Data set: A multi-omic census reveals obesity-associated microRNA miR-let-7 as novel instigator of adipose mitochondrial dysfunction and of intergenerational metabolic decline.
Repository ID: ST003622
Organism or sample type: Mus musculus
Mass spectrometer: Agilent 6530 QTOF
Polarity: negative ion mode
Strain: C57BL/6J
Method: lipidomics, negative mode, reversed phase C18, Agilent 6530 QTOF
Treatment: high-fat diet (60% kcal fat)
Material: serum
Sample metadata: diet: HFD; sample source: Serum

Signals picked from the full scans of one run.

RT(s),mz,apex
71,1131.681,5.6e3
71,630.366,4.0e3
72,554.348,8.2e5
72,1049.678,3.9e4
72,712.342,1.0e4
72,1545.007,5.3e3
72,608.320,4.7e3
72,636.349,3.3e4
72,530.304,5.4e3
73,455.283,5.2e4
73,454.286,1.4e4
73,1075.694,5.9e3
73,718.355,5.2e3
74,586.343,4.1e3
74,234.978,3.7e3
74,668.343,3.5e3
74,1594.014,3.5e3
75,534.283,6.3e3
75,605.364,5.7e3
76,452.279,4.8e4
76,235.171,6.1e3
77,305.212,3.4e3
77,411.257,2.9e4
77,305.172,4.7e3
78,410.260,6.7e3
78,513.324,3.8e3
79,624.317,3.8e3
79,199.171,1.7e4
79,281.174,4.2e3
80,542.315,4.0e3
80,211.171,3.7e3
80,156.994,6.4e3
81,580.362,1.9e5
81,662.365,1.3e4
81,738.353,4.1e3
82,744.369,4.0e3
83,237.187,7.2e4
83,489.278,2.1e4
83,401.192,5.0e3
83,319.191,1.7e4
83,498.291,4.2e3
84,271.229,3.8e3
84,469.297,3.7e3
85,478.294,1.1e4
87,353.212,6.5e3
88,540.367,4.5e3
88,218.008,4.1e3
89,568.360,1.2e4
91,473.283,1.4e4
94,606.378,4.8e3
96,421.158,3.4e3
97,249.187,8.8e3
99,489.278,1.6e4
99,307.190,4.7e3
100,225.187,2.3e4
104,158.977,9.6e3
105,100.935,4.8e3
105,341.270,4.7e3
110,275.203,3.5e3
111,740.367,9.8e3
111,558.333,4.0e3
111,664.381,3.1e4
112,582.379,5.3e5
112,1105.740,1.9e4
112,508.341,7.2e3
112,636.350,3.6e3
112,171.029,2.2e4
113,413.291,8.0e3
113,746.384,7.1e3
113,1187.741,4.5e3
113,181.072,3.5e3
114,251.203,8.7e3
118,480.310,3.2e4
118,499.173,4.3e3
119,562.313,5.3e3
123,608.393,5.5e3
126,248.962,5.9e3
127,227.203,6.2e4
127,309.205,1.1e4
137,359.221,9.9e3
138,277.219,7.2e4
141,301.218,1.0e4
142,596.394,5.4e3
146,577.317,4.6e3
146,253.219,2.0e5
146,335.221,2.8e4
146,417.225,9.6e3
146,550.285,6.5e3
146,601.280,3.9e3
147,465.305,2.2e5
147,629.311,3.8e3
147,547.308,3.0e4
148,415.307,5.1e3
155,499.175,4.1e3
158,241.219,1.5e4
159,309.177,3.8e3
160,421.158,4.2e3
160,752.513,4.2e3
162,695.312,9.6e3
164,778.528,6.4e3
167,519.226,5.9e3
167,415.211,5.4e3
167,364.214,5.3e3
167,361.237,1.9e5
167,736.519,1.1e5
167,443.240,5.1e4
167,663.458,1.7e4
167,525.243,1.6e4
167,818.522,9.2e3
167,745.460,7.2e3
167,607.246,6.5e3
167,739.513,5.7e3
167,377.211,5.3e3
167,391.246,4.2e3
168,279.235,1.2e6
168,581.455,2.2e4
168,437.223,7.9e3
168,601.228,4.2e3
168,327.235,2.3e5
168,409.237,4.2e4
168,629.454,1.3e4
168,491.240,9.4e3
168,711.457,7.0e3
169,605.455,9.2e3
169,687.457,5.5e3
169,653.454,3.9e3
169,610.409,1.7e4
169,467.241,1.0e4
169,549.242,3.5e3
170,303.235,2.4e5
170,385.237,4.1e4
172,267.234,1.8e4
172,489.279,5.9e3
173,762.534,6.0e3
175,499.172,3.5e3
178,339.235,7.5e4
179,605.407,3.5e3
181,577.229,6.1e3
182,255.235,1.2e6
182,337.238,2.0e5
182,419.240,7.3e4
182,329.250,3.8e4
182,501.243,2.5e4
182,533.455,2.0e4
182,697.461,1.1e4
182,583.246,9.6e3
182,411.252,8.2e3
182,779.466,6.1e3
182,391.210,5.6e3
182,353.209,5.3e3
182,367.248,4.7e3
182,691.446,4.3e3
182,659.232,4.3e3
182,615.458,2.0e4
182,413.224,1.0e4
182,495.226,8.4e3
182,773.448,3.7e3
183,665.248,3.8e3
185,305.250,3.1e4
186,387.252,5.3e3
188,537.380,7.1e3
188,762.534,6.3e3
190,329.250,2.6e4
190,411.253,5.3e3
192,780.544,8.8e3
193,393.263,5.8e3
193,825.478,5.2e3
193,685.248,4.5e3
193,281.251,2.0e6
193,363.253,3.2e5
193,445.255,9.5e4
193,585.487,5.0e4
193,667.489,4.2e4
193,527.259,2.9e4
193,749.492,1.8e4
193,439.239,1.2e4
193,521.242,9.7e3
193,366.231,9.1e3
193,379.228,8.8e3
193,417.224,8.6e3
193,743.476,5.5e3
193,971.726,5.0e3
193,889.722,4.9e3
193,461.231,4.2e3
193,339.211,4.2e3
193,499.226,4.0e3
194,831.495,6.9e3
194,603.245,5.8e3
194,691.264,3.9e3
194,907.482,3.9e3
194,609.261,9.3e3
194,349.237,3.8e3
198,764.550,3.6e4
198,846.552,3.6e3
199,355.266,5.1e3
200,445.201,1.1e4
201,590.445,5.1e3
201,413.269,6.2e3
202,331.266,3.8e4
202,269.250,2.0e4
